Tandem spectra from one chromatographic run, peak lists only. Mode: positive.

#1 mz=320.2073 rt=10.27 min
249.1852 : 5; 232.1764 : 21; 231.1742 : 100; 189.1254 : 11; 175.1126 : 6; 121.0981 : 5; 91.0518 : 6; 69.0699 : 6

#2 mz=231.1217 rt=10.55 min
213.1255 : 14; 203.1402 : 10; 199.1039 : 9; 198.1067 : 22; 189.1261 : 100; 188.1047 : 7; 187.1115 : 22; 185.0966 : 8; 183.0773 : 10; 176.0690 : 7; 175.1049 : 10; 174.1043 : 39; 174.0704 : 9; 173.0909 : 6; 172.0916 : 6; 171.0878 : 10; 170.1248 : 9; 162.0954 : 9; 161.0968 : 57; 160.0890 : 20; 159.0819 : 16; 157.0952 : 6; 156.0921 : 6; 155.0948 : 6; 153.0786 : 8; 148.0857 : 12; 147.0822 : 86; 146.0760 : 9; 143.0898 : 10; 135.0805 : 6; 135.0513 : 6; 133.0985 : 13; 133.0619 : 6; 121.0629 : 21; 119.0835 : 14; 105.0727 : 7

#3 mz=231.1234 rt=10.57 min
213.1288 : 6; 204.1756 : 6; 203.1565 : 5; 198.1062 : 12; 190.1302 : 14; 190.0932 : 5; 189.1292 : 100; 188.1152 : 5; 187.1141 : 8; 183.0737 : 10; 175.1130 : 14; 175.0743 : 5; 174.1015 : 45; 173.0959 : 5; 172.0892 : 28; 161.1639 : 6; 161.0977 : 55; 160.0877 : 13; 159.0911 : 5; 158.0719 : 6; 148.0969 : 5; 147.0792 : 69; 146.0719 : 11; 145.0677 : 8; 135.0856 : 7; 133.0982 : 10; 131.0845 : 7; 129.0705 : 6; 128.0613 : 4; 122.0684 : 6; 121.0633 : 19; 119.0868 : 12; 115.0582 : 7; 91.0531 : 5; 81.0717 : 5

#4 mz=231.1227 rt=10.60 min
213.1249 : 14; 203.1423 : 5; 198.1042 : 29; 190.1356 : 18; 189.1273 : 100; 187.1088 : 8; 184.0853 : 5; 183.1638 : 5; 183.0774 : 16; 175.1087 : 18; 174.1028 : 24; 173.0912 : 16; 172.0876 : 12; 171.0760 : 8; 162.1103 : 7; 161.0947 : 54; 160.0871 : 23; 159.0823 : 22; 158.0759 : 8; 157.1025 : 7; 147.0789 : 87; 146.0706 : 9; 145.1044 : 6; 143.0835 : 14; 133.1005 : 7; 133.0605 : 7; 121.0629 : 20; 119.0837 : 11; 105.0660 : 8; 91.0526 : 7; 81.0667 : 6

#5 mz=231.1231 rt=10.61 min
213.1239 : 9; 203.1452 : 7; 198.1032 : 34; 190.1343 : 5; 189.1296 : 100; 187.1048 : 15; 185.0938 : 9; 183.0815 : 6; 175.1053 : 13; 174.1505 : 5; 174.1040 : 37; 173.0907 : 10; 172.0885 : 9; 162.1012 : 5; 161.0952 : 51; 160.1405 : 4; 160.0889 : 14; 159.0799 : 11; 158.0725 : 10; 157.1019 : 5; 149.0815 : 5; 148.0822 : 12; 147.0797 : 66; 146.0699 : 6; 145.0634 : 6; 135.0786 : 8; 133.1038 : 6; 133.0656 : 4; 129.0686 : 6; 121.0626 : 13; 119.0874 : 12; 105.0720 : 10; 91.0508 : 5; 81.0731 : 7

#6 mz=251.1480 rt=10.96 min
177.0900 : 8; 175.1070 : 6; 161.0972 : 7; 159.1223 : 6; 147.1191 : 7; 127.1091 : 6; 125.0540 : 6; 110.1028 : 10; 109.1016 : 100; 105.0723 : 4; 81.0710 : 6; 79.0522 : 7; 71.0571 : 5; 69.0698 : 14; 67.0565 : 19

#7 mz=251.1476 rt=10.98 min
176.1050 : 4; 175.1087 : 9; 161.0988 : 4; 151.0741 : 8; 149.0939 : 4; 149.0584 : 5; 147.1175 : 4; 145.1028 : 6; 144.0869 : 4; 137.0594 : 5; 127.1245 : 5; 125.0599 : 10; 110.1036 : 9; 109.1014 : 100; 91.0570 : 6; 81.0703 : 7; 71.0478 : 11; 70.0701 : 7; 69.0705 : 16; 67.0544 : 20

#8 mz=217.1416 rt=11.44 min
175.1107 : 22; 173.0960 : 4; 162.0984 : 14; 161.0950 : 100; 159.0754 : 6; 157.0900 : 5; 147.0782 : 12; 146.0758 : 14; 145.1009 : 5; 143.0918 : 5; 134.1043 : 4; 133.1006 : 21; 133.0602 : 10; 121.0639 : 19; 119.0848 : 3; 105.0693 : 25

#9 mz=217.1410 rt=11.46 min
185.1064 : 4; 176.1171 : 5; 175.1120 : 36; 174.1043 : 3; 173.0954 : 10; 171.0879 : 3; 162.0953 : 11; 161.0964 : 100; 160.0895 : 11; 159.1138 : 5; 159.0813 : 6; 149.0881 : 3; 147.0820 : 9; 146.0738 : 20; 145.0648 : 4; 142.0779 : 6; 135.0820 : 4; 134.0942 : 4; 133.1018 : 23; 133.0637 : 7; 132.0578 : 5; 129.0653 : 3; 123.0680 : 4; 121.0661 : 11; 120.0882 : 3; 119.0830 : 7; 105.0718 : 10; 91.0647 : 6; 77.0441 : 5; 71.0947 : 3

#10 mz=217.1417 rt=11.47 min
185.1131 : 2; 176.1178 : 4; 175.1117 : 32; 174.1022 : 3; 162.0961 : 7; 161.0965 : 100; 160.0863 : 7; 159.1414 : 2; 159.0779 : 6; 157.1503 : 2; 157.1013 : 5; 147.0800 : 16; 146.0720 : 25; 135.0823 : 6; 134.1055 : 2; 133.1306 : 4; 133.0999 : 23; 133.0704 : 2; 132.0877 : 2; 131.0857 : 2; 121.0653 : 17; 119.0817 : 5; 117.0683 : 4; 107.0463 : 2; 106.0732 : 4; 105.0703 : 18; 93.0690 : 2; 91.0560 : 4; 71.0848 : 3; 67.0536 : 3

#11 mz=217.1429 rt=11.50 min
175.1113 : 26; 173.0993 : 3; 162.0989 : 14; 161.0954 : 100; 160.0887 : 6; 159.0772 : 3; 157.0975 : 2; 148.0795 : 2; 147.1151 : 5; 147.0798 : 12; 146.0719 : 18; 145.0681 : 4; 143.0890 : 2; 135.0799 : 3; 133.1006 : 12; 133.0634 : 3; 121.0661 : 14; 119.0893 : 4; 105.0701 : 18; 93.0696 : 4; 91.0510 : 2

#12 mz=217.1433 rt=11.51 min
176.1132 : 3; 175.1121 : 29; 162.0988 : 10; 161.0961 : 100; 160.0863 : 10; 159.0772 : 4; 157.1032 : 4; 147.0805 : 12; 146.0723 : 17; 145.0636 : 3; 143.0844 : 4; 142.0776 : 4; 135.0791 : 4; 133.1008 : 18; 133.0621 : 4; 131.0858 : 3; 128.0614 : 2; 121.0656 : 9; 119.0824 : 5; 106.0708 : 2; 105.0693 : 16; 93.0703 : 3; 91.0524 : 3; 81.0727 : 2

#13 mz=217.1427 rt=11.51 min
176.1114 : 3; 175.1117 : 22; 162.1005 : 5; 161.0961 : 100; 160.0863 : 7; 159.1157 : 4; 159.0821 : 4; 157.0982 : 5; 147.0797 : 15; 146.0741 : 16; 145.1004 : 2; 143.0820 : 4; 142.0798 : 3; 135.0798 : 3; 133.1030 : 13; 132.0583 : 2; 131.0830 : 3; 128.0676 : 3; 121.0666 : 11; 119.0821 : 7; 107.0479 : 2; 105.0707 : 15; 91.0542 : 4

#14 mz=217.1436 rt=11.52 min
185.1037 : 3; 176.1098 : 3; 175.1107 : 25; 173.1328 : 2; 173.0956 : 5; 162.0995 : 10; 161.0960 : 100; 160.0855 : 8; 159.1230 : 3; 159.0786 : 7; 158.0986 : 2; 157.0940 : 6; 147.1179 : 3; 147.0804 : 13; 146.0729 : 20; 145.1016 : 4; 145.0672 : 3; 144.0978 : 2; 143.0878 : 6; 142.0777 : 4; 135.0778 : 7; 133.1019 : 10; 133.0612 : 5; 132.0530 : 2; 131.0864 : 5; 128.0649 : 3; 121.1054 : 2; 121.0651 : 10; 119.0871 : 5; 117.0709 : 4; 107.0823 : 3; 105.0700 : 17; 93.0744 : 3; 91.0536 : 7; 79.0538 : 2; 67.0523 : 2

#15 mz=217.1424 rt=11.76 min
189.1282 : 2; 176.1167 : 4; 175.1125 : 24; 173.0894 : 3; 162.0994 : 8; 161.0958 : 100; 160.0908 : 4; 159.1165 : 4; 159.0800 : 6; 157.1057 : 2; 148.0867 : 2; 147.1193 : 7; 147.0810 : 10; 146.0735 : 15; 145.1031 : 4; 145.0645 : 2; 143.0865 : 5; 142.0787 : 4; 141.0700 : 3; 135.0844 : 4; 134.1027 : 3; 133.1015 : 15; 133.0649 : 5; 132.0509 : 2; 131.0794 : 3; 131.0491 : 3; 121.0657 : 14; 119.0837 : 8; 117.0669 : 3; 107.0819 : 2; 106.0700 : 3; 105.0699 : 17; 97.0635 : 3; 95.0848 : 2; 91.0546 : 4; 79.0501 : 3

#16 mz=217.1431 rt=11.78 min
189.1262 : 2; 176.1139 : 2; 175.1121 : 25; 174.1006 : 3; 173.1002 : 3; 162.1032 : 7; 161.0960 : 100; 160.0878 : 8; 159.1131 : 3; 159.0801 : 6; 157.1025 : 6; 147.0787 : 16; 146.1114 : 2; 146.0724 : 16; 145.1006 : 2; 145.0668 : 2; 143.0845 : 4; 142.0776 : 3; 135.0775 : 5; 133.1008 : 17; 133.0641 : 5; 121.0642 : 14; 119.0831 : 6; 117.0680 : 2; 107.0485 : 2; 105.0701 : 24; 93.0707 : 3; 91.0540 : 3; 77.0379 : 2; 71.0853 : 4

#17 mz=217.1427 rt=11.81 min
176.1142 : 4; 175.1122 : 28; 174.1036 : 2; 173.1022 : 2; 162.1009 : 12; 161.0960 : 100; 160.0863 : 10; 159.1118 : 3; 159.0812 : 4; 157.1040 : 4; 147.0804 : 11; 146.0725 : 22; 145.0630 : 3; 135.0806 : 5; 133.1003 : 16; 131.0874 : 3; 131.0506 : 3; 128.0629 : 3; 122.0678 : 2; 121.0651 : 17; 119.0844 : 4; 117.0697 : 3; 105.0705 : 19; 93.0727 : 3; 91.0552 : 2

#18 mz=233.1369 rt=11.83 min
191.1026 : 10; 190.0993 : 28; 189.1253 : 15; 177.0880 : 8; 176.1180 : 8; 175.1459 : 17; 175.1139 : 13; 175.0747 : 18; 174.0957 : 10; 173.0960 : 46; 162.0994 : 13; 161.0964 : 100; 160.0839 : 12; 159.0779 : 13; 158.0756 : 9; 157.0968 : 9; 149.1054 : 11; 147.0818 : 6; 146.0770 : 12; 145.1036 : 14; 135.0809 : 11; 133.1008 : 25; 133.0657 : 10; 131.0835 : 9; 123.0896 : 8; 121.0962 : 9; 121.0651 : 25; 119.0837 : 16; 110.0637 : 6; 109.1013 : 27; 107.0852 : 19; 105.0713 : 14; 91.0568 : 10; 81.0685 : 13; 69.0681 : 7; 67.0541 : 12

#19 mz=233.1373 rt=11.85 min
231.1777 : 6; 191.1049 : 9; 190.1266 : 11; 190.0996 : 11; 189.1288 : 6; 188.1228 : 6; 187.1122 : 6; 177.0986 : 17; 176.1183 : 5; 175.1079 : 14; 175.0761 : 13; 174.1001 : 10; 173.0959 : 32; 162.1026 : 11; 161.0948 : 100; 160.0842 : 6; 159.0826 : 6; 158.0711 : 11; 147.1175 : 6; 147.0819 : 8; 146.0730 : 19; 145.1014 : 11; 143.0833 : 6; 135.0817 : 15; 133.1012 : 16; 131.0852 : 6; 129.0664 : 5; 121.1001 : 7; 121.0662 : 8; 119.0835 : 11; 109.1007 : 6; 107.0831 : 7; 105.0738 : 10; 93.0696 : 8; 79.0544 : 5; 59.0488 : 6

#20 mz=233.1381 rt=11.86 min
215.1492 : 5; 191.1055 : 12; 190.1016 : 17; 189.1664 : 8; 189.1265 : 9; 187.1042 : 6; 177.0908 : 14; 176.1188 : 9; 176.0761 : 6; 175.1123 : 17; 175.0758 : 15; 174.1075 : 8; 173.0977 : 21; 163.1003 : 5; 162.0987 : 11; 161.0962 : 100; 160.0910 : 7; 159.0857 : 10; 158.0733 : 11; 149.1000 : 5; 147.0825 : 12; 146.0743 : 9; 145.1286 : 6; 145.0950 : 13; 142.0752 : 5; 135.0801 : 10; 133.1050 : 10; 132.0517 : 6; 131.0853 : 11; 121.0974 : 8; 121.0626 : 19; 119.0871 : 12; 109.1001 : 10; 105.0705 : 7; 93.0695 : 5; 79.0533 : 5

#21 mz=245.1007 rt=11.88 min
230.0939 : 12; 227.1091 : 6; 218.1249 : 26; 217.1204 : 100; 215.0803 : 15; 212.0809 : 10; 209.0969 : 11; 203.0953 : 10; 203.0663 : 13; 202.1005 : 38; 199.1136 : 13; 190.0594 : 13; 189.0903 : 10; 187.0748 : 13; 185.0887 : 8; 184.0887 : 14; 176.0751 : 6; 175.0768 : 18; 173.0632 : 5; 171.1031 : 7; 171.0815 : 9; 167.0729 : 6; 166.0773 : 6; 159.0804 : 7; 158.0651 : 9; 157.0630 : 9; 156.0958 : 12; 149.0894 : 6; 147.0830 : 5; 129.0654 : 6; 89.9352 : 5

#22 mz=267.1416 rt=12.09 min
193.1268 : 8; 191.1048 : 7; 175.1428 : 9; 175.1118 : 7; 163.1096 : 6; 157.1056 : 5; 152.0810 : 11; 151.0751 : 100; 147.1170 : 14; 135.1298 : 5; 133.1008 : 12; 121.1009 : 9; 119.0927 : 6; 107.0842 : 12; 105.0672 : 13

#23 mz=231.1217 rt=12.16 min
203.1431 : 19; 201.0894 : 18; 198.1078 : 7; 189.0880 : 18; 188.1145 : 12; 187.1127 : 10; 186.1048 : 25; 185.0938 : 6; 177.0970 : 5; 176.1102 : 7; 175.1089 : 19; 175.0754 : 5; 174.1018 : 43; 173.0940 : 51; 173.0535 : 5; 171.0870 : 8; 170.1022 : 6; 162.0946 : 7; 161.0959 : 100; 160.0863 : 19; 159.0799 : 20; 158.0723 : 7; 155.0847 : 10; 147.0819 : 19; 146.0693 : 13; 145.1027 : 7; 143.1011 : 10; 142.0800 : 10; 135.0775 : 10; 134.1037 : 7; 133.0651 : 8; 128.0659 : 5; 121.0657 : 15; 119.1294 : 5; 119.0973 : 8; 105.0683 : 7

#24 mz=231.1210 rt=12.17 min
216.1169 : 6; 213.1280 : 11; 203.1415 : 15; 201.1290 : 12; 201.0912 : 33; 198.1045 : 22; 189.0915 : 12; 187.1067 : 11; 186.1050 : 33; 185.1005 : 9; 183.0840 : 9; 175.1117 : 20; 175.0725 : 6; 174.1033 : 52; 173.0959 : 97; 172.0871 : 9; 171.0865 : 13; 170.1055 : 7; 162.0989 : 23; 161.0970 : 100; 160.0879 : 38; 159.0798 : 46; 158.1016 : 7; 158.0704 : 23; 155.0880 : 7; 147.0805 : 30; 146.0738 : 19; 145.0966 : 8; 145.0637 : 9; 135.0725 : 10; 131.0813 : 7; 129.0672 : 7; 121.0648 : 22; 119.0880 : 7; 95.0845 : 6; 93.0710 : 6

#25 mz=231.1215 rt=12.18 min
213.1282 : 9; 203.1434 : 11; 202.0987 : 9; 201.0923 : 12; 200.1227 : 8; 198.1020 : 9; 189.1273 : 5; 189.0903 : 5; 188.1175 : 8; 188.0845 : 5; 187.1125 : 17; 186.1039 : 24; 183.0812 : 9; 175.1101 : 16; 174.1034 : 40; 174.0636 : 6; 173.0953 : 63; 172.0903 : 13; 171.0845 : 10; 162.0971 : 15; 161.0953 : 100; 160.0875 : 25; 159.0800 : 31; 158.0752 : 10; 157.1051 : 7; 155.0851 : 6; 147.0793 : 29; 146.0695 : 8; 145.1028 : 6; 145.0634 : 8; 135.0776 : 13; 133.1021 : 10; 128.0626 : 8; 121.0634 : 20; 105.0721 : 6; 91.0522 : 8

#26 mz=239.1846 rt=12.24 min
221.1966 : 6; 203.1807 : 8; 179.1419 : 6; 177.1633 : 7; 165.1303 : 7; 161.1319 : 19; 148.1158 : 7; 147.1150 : 58; 139.1125 : 5; 137.1317 : 20; 137.0952 : 8; 135.1181 : 16; 133.1044 : 19; 131.0889 : 7; 123.1158 : 35; 121.1010 : 22; 120.1105 : 5; 120.0882 : 8; 119.0849 : 49; 111.0801 : 13; 109.1022 : 51; 109.0658 : 5; 107.0844 : 34; 106.0731 : 6; 105.0696 : 65; 96.0879 : 5; 95.0860 : 68; 93.0700 : 40; 91.0531 : 11; 83.0869 : 11; 82.0742 : 9; 81.0698 : 100; 79.0609 : 7; 71.0483 : 5; 69.0692 : 26; 67.0544 : 16

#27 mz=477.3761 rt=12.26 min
343.1552 : 2; 240.2447 : 3; 240.2013 : 7; 239.2026 : 18; 223.1846 : 3; 222.1928 : 19; 221.1894 : 100; 204.1822 : 11; 203.1794 : 68; 201.1617 : 4; 193.1977 : 3; 191.1801 : 2; 177.1680 : 5; 175.1466 : 2; 165.1300 : 4; 164.1483 : 3; 163.1498 : 5; 161.1315 : 16; 149.1316 : 4; 147.1152 : 17; 137.1318 : 4; 135.1167 : 3; 133.0970 : 4; 123.1175 : 15; 121.0991 : 3; 119.0828 : 7; 111.1128 : 2; 109.1007 : 10; 107.0866 : 3; 105.0707 : 6; 95.0873 : 5; 83.0845 : 7; 81.0707 : 6

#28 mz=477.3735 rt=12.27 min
240.2041 : 3; 239.2000 : 22; 222.1930 : 17; 221.1897 : 100; 204.1859 : 9; 203.1788 : 60; 201.1675 : 2; 192.1737 : 2; 191.1780 : 3; 165.1256 : 5; 163.1472 : 9; 162.1331 : 2; 161.1320 : 13; 149.1366 : 2; 147.1196 : 18; 137.1363 : 4; 135.1145 : 4; 133.1027 : 7; 123.1162 : 7; 121.1020 : 2; 119.0867 : 6; 111.1125 : 2; 109.1027 : 7; 107.0852 : 3; 105.0691 : 4; 95.0869 : 7; 83.0840 : 4; 81.0710 : 8

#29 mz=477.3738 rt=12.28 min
240.2536 : 2; 240.2039 : 4; 239.2023 : 20; 223.1999 : 3; 222.1944 : 15; 221.1898 : 100; 219.1734 : 4; 204.1827 : 11; 203.1805 : 64; 201.1713 : 3; 193.1927 : 5; 191.1731 : 2; 175.1504 : 2; 165.1306 : 5; 163.1466 : 3; 162.1327 : 3; 161.1324 : 8; 149.1368 : 4; 147.1172 : 14; 137.1287 : 3; 135.1147 : 2; 133.1027 : 4; 123.1189 : 6; 121.1023 : 3; 119.0844 : 10; 111.1292 : 3; 109.1046 : 5; 107.0828 : 3; 105.0708 : 5; 95.0850 : 5; 93.0691 : 3; 81.0704 : 8

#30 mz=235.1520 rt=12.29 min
199.1513 : 4; 174.1367 : 3; 173.0914 : 3; 159.1201 : 4; 152.0826 : 6; 151.0751 : 92; 147.1112 : 4; 138.0618 : 5; 137.0599 : 100; 133.1027 : 6; 133.0732 : 7; 131.0915 : 3; 123.0819 : 17; 121.1009 : 3; 119.0839 : 4; 109.0640 : 9; 105.0704 : 16; 95.0865 : 11; 93.0677 : 3; 91.0658 : 4; 81.0699 : 9; 79.0547 : 4; 69.0690 : 4; 69.0322 : 3; 67.0537 : 7

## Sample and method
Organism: Eremophila calcicola
Acquired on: micrOTOF-Q II
Setting: eremean
Phylogenetic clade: h14
Material: leaf extract
Title: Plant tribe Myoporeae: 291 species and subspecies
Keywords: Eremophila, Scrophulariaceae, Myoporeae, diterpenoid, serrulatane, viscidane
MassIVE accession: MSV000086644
